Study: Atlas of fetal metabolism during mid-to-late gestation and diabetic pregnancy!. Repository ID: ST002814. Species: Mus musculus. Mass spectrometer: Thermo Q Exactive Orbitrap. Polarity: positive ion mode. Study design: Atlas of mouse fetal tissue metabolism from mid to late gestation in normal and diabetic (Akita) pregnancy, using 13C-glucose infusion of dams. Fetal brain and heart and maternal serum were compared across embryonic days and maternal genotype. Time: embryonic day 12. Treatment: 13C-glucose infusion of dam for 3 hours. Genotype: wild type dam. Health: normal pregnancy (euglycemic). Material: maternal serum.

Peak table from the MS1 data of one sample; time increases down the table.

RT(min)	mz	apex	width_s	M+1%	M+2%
23.03	338.340	6.2e4	17	-	-
23.03	186.185	4.7e4	17	-	-
23.03	220.169	4.4e4	13	-	-
23.03	151.086	4.1e4	17	-	-
23.03	225.195	3.7e4	13	-	-
23.03	181.133	3.4e4	20	-	-
23.03	231.116	3.4e4	27	-	-
23.03	198.185	2.7e4	17	-	-
23.03	433.355	2.6e4	17	-	-
23.03	144.138	2.6e4	20	-	-
23.03	242.247	2.4e4	10	-	-
23.03	251.175	2.4e4	13	-	-
23.03	391.959	2.3e4	127	-	-
23.03	241.085	2.3e4	20	-	-
23.03	156.138	2.0e4	27	-	-
23.03	226.179	2.0e4	17	-	-
23.03	165.102	1.7e4	17	-	-
23.03	284.293	1.5e4	17	-	-
23.08	169.133	8.6e4	20	-	-
23.08	112.087	4.4e4	58	-	-
23.08	284.196	4.3e4	69	-	-
23.08	180.101	3.3e4	23	-	-
23.08	212.064	2.5e4	89	-	-
23.08	236.200	1.9e4	17	-	-
23.08	162.091	1.8e4	17	-	-
23.08	245.200	1.7e4	17	-	-
23.08	226.122	1.6e4	13	-	-
23.08	237.231	1.3e4	13	-	-
23.08	122.096	1.2e4	17	-	-
23.08	150.091	1.0e4	20	-	-
23.08	221.016	9.9e3	27	-	-
23.08	216.138	9.5e3	13	-	-
23.08	125.107	8.4e3	13	-	-
23.14	220.132	9.2e4	23	17	-
23.14	202.122	8.0e4	20	-	-
23.14	181.169	2.6e4	17	-	-
23.14	195.185	2.4e4	17	-	-
23.14	139.123	1.5e4	20	-	-
23.14	261.195	1.3e4	13	-	-
23.14	178.986	1.3e4	120	-	-
23.14	167.154	1.2e4	13	-	-
23.14	212.074	9.7e3	67	-	-
23.19	246.242	2.4e5	20	13	-
23.19	158.096	2.9e4	27	-	-
23.19	226.158	2.2e4	17	-	-
23.19	183.080	1.3e4	13	-	-
23.19	198.091	1.2e4	13	-	-
23.19	195.112	9.4e3	24	-	-
23.19	212.112	7.3e3	24	-	-
23.19	240.047	7.1e3	24	-	-
23.19	192.101	7.1e3	13	-	-
23.25	122.060	1.0e5	24	6	-
23.25	218.211	7.1e4	24	13	-
23.25	184.169	1.9e4	31	-	-
23.25	219.148	1.1e4	67	-	-
23.25	331.043	9.8e3	35	-	-
23.25	89.071	5.5e3	53	-	-
23.30	212.015	2.4e4	70	-	-
23.30	144.080	2.1e4	24	-	-
23.30	138.066	2.1e4	34	-	-
23.30	198.055	7.9e3	14	-	-
23.30	234.090	6.2e3	21	-	-
23.30	642.600	5.9e3	49	-	-
23.30	399.889	4.1e3	25	-	-
23.36	147.055	8.6e3	28	-	-
23.36	180.080	5.9e3	14	-	-
23.60	315.078	1.3e5	38	-	-
23.60	293.096	1.2e5	14	-	-
23.60	298.345	5.8e3	39	-	-
23.60	171.087	4.6e3	28	-	-
23.60	188.091	3.7e3	79	-	-
23.66	270.314	7.5e3	42	-	-
23.72	194.997	7.0e3	167	-	-
23.72	213.195	4.3e3	32	-	-
23.78	242.283	2.2e4	57	19	-
23.78	193.001	1.8e4	145	-	-
23.78	214.252	1.7e4	64	-	-
23.78	346.019	1.4e4	117	-	-
23.78	347.015	1.0e4	81	-	-
23.78	145.985	6.0e3	115	-	-
23.78	180.981	4.5e3	79	-	-
23.83	212.116	1.0e4	43	-	-
23.83	196.117	4.7e3	57	-	-
23.83	922.780	4.2e3	46	-	-
23.83	85.051	4.1e3	65	-	-
23.83	111.117	3.9e3	72	-	-
23.83	110.060	3.7e3	43	-	-
23.95	872.766	9.7e3	86	65	-
23.95	900.797	5.2e3	83	-	-
23.95	159.065	3.5e3	65	-	-
24.01	242.174	4.1e3	153	-	-
24.01	495.932	4.0e3	61	-	-
24.07	898.781	4.2e3	50	-	-
24.07	902.812	3.7e3	65	-	-
24.14	874.782	1.7e4	104	64	-
24.14	200.967	4.5e3	75	-	-
24.14	371.314	4.2e3	64	-	-
24.14	526.429	3.6e3	36	-	-
24.14	124.039	3.2e3	36	-	-
24.20	876.796	1.2e4	129	61	-
24.20	244.262	4.3e3	36	-	-
24.20	215.211	3.8e3	25	-	-
24.44	212.174	2.0e4	90	-	-
24.44	346.008	9.7e3	122	-	-
24.44	239.236	4.3e3	21	-	-
24.44	500.888	4.2e3	40	-	-
24.44	319.165	3.7e3	43	-	-
24.44	388.340	3.5e3	47	-	-
24.49	212.053	3.9e3	21	-	-
24.49	230.117	3.7e3	40	-	-
24.55	513.943	3.5e3	50	-	-
24.61	324.143	3.6e3	47	-	-
24.61	148.096	3.3e3	25	-	-
24.67	232.190	3.6e3	29	-	-
24.67	130.159	3.2e3	22	-	-
24.73	399.211	4.4e3	76	-	-
24.73	208.162	3.4e3	36	-	-
24.79	194.154	5.6e3	43	-	-
24.79	245.210	4.0e3	65	-	-
24.79	167.081	3.7e3	50	-	-
24.79	241.178	3.6e3	72	-	-
24.86	137.096	3.8e3	21	-	-
24.91	258.278	5.7e3	43	-	-
24.91	265.165	4.5e3	72	-	-
24.91	408.367	3.7e3	57	-	-
24.91	111.117	3.6e3	32	-	-
24.97	171.120	6.4e3	149	-	-
25.03	171.106	5.4e3	54	-	-
25.03	257.221	4.4e3	72	-	-
25.03	161.096	4.0e3	117	-	-
25.15	268.153	4.3e3	64	-	-
25.15	241.144	3.9e3	25	-	-
25.21	212.115	8.6e3	89	-	-
25.21	209.153	5.3e3	188	-	-
25.21	127.075	4.3e3	135	-	-
25.21	198.096	4.2e3	79	-	-
25.21	139.086	3.8e3	72	-	-
25.21	319.165	3.8e3	25	-	-
25.21	240.135	3.5e3	18	-	-
25.27	230.247	6.5e4	42	14	-
25.27	212.012	2.5e4	97	-	-
25.27	304.299	1.3e4	49	-	-
25.27	409.243	5.7e3	237	-	-
25.27	139.075	5.2e3	265	-	-
25.27	327.076	4.9e3	50	-	-
25.27	452.393	4.4e3	50	-	-
25.27	199.132	4.3e3	153	-	-
25.33	215.157	5.2e3	271	-	-
25.33	225.184	4.6e3	264	-	-
25.33	195.137	4.5e3	96	-	-
25.33	344.033	4.2e3	28	-	-
25.33	140.070	4.2e3	46	-	-
25.39	251.200	4.4e3	46	-	-
25.39	237.185	4.1e3	39	-	-
25.45	247.226	4.7e3	81	-	-
25.45	185.092	4.0e3	185	-	-
25.45	154.122	3.9e3	82	-	-
25.45	526.429	3.8e3	53	-	-
25.45	179.117	3.7e3	14	-	-
25.50	239.236	5.3e3	39	-	-
25.56	209.059	5.3e3	49	-	-
25.56	200.172	4.3e3	209	-	-
25.56	111.080	3.9e3	153	-	-
25.62	212.176	3.3e4	56	-	-
25.62	104.099	4.9e3	39	-	-
25.62	141.127	4.5e3	153	-	-
25.62	324.143	4.3e3	35	-	-
25.62	171.208	3.7e3	28	-	-
25.68	212.063	2.2e4	46	-	-
25.68	212.015	2.1e4	28	-	-
25.68	268.153	4.4e3	21	-	-
25.68	309.325	4.2e3	42	-	-
25.80	239.128	5.0e3	153	-	-
25.80	229.126	4.1e3	17	-	-
25.86	202.216	2.9e4	39	-	-
25.86	214.252	5.1e3	88	-	-
25.86	138.091	4.4e3	143	-	-
25.86	139.086	4.0e3	21	-	-
25.86	285.179	3.6e3	25	-	-
25.92	212.128	3.2e4	63	-	-
25.92	228.268	9.4e3	67	-	-
25.92	171.104	5.6e3	35	-	-
25.92	170.154	5.2e3	130	-	-
25.92	241.144	4.5e3	39	-	-
25.92	257.221	4.4e3	50	-	-
25.92	280.153	4.1e3	31	-	-
25.92	162.091	3.5e3	17	-	-
25.97	154.122	4.3e3	21	-	-
25.97	159.065	4.0e3	39	-	-
25.97	288.194	4.0e3	42	-	-
25.97	184.096	3.9e3	17	-	-
25.97	366.209	3.8e3	25	-	-
25.97	204.086	3.7e3	49	-	-
26.03	212.076	8.8e3	120	-	-
26.03	212.118	6.9e3	49	-	-
26.03	226.097	5.4e3	205	-	-
26.03	187.224	4.8e3	77	-	-
26.03	232.190	4.3e3	53	-	-
26.03	155.081	4.2e3	156	-	-
26.09	196.117	3.5e3	32	-	-
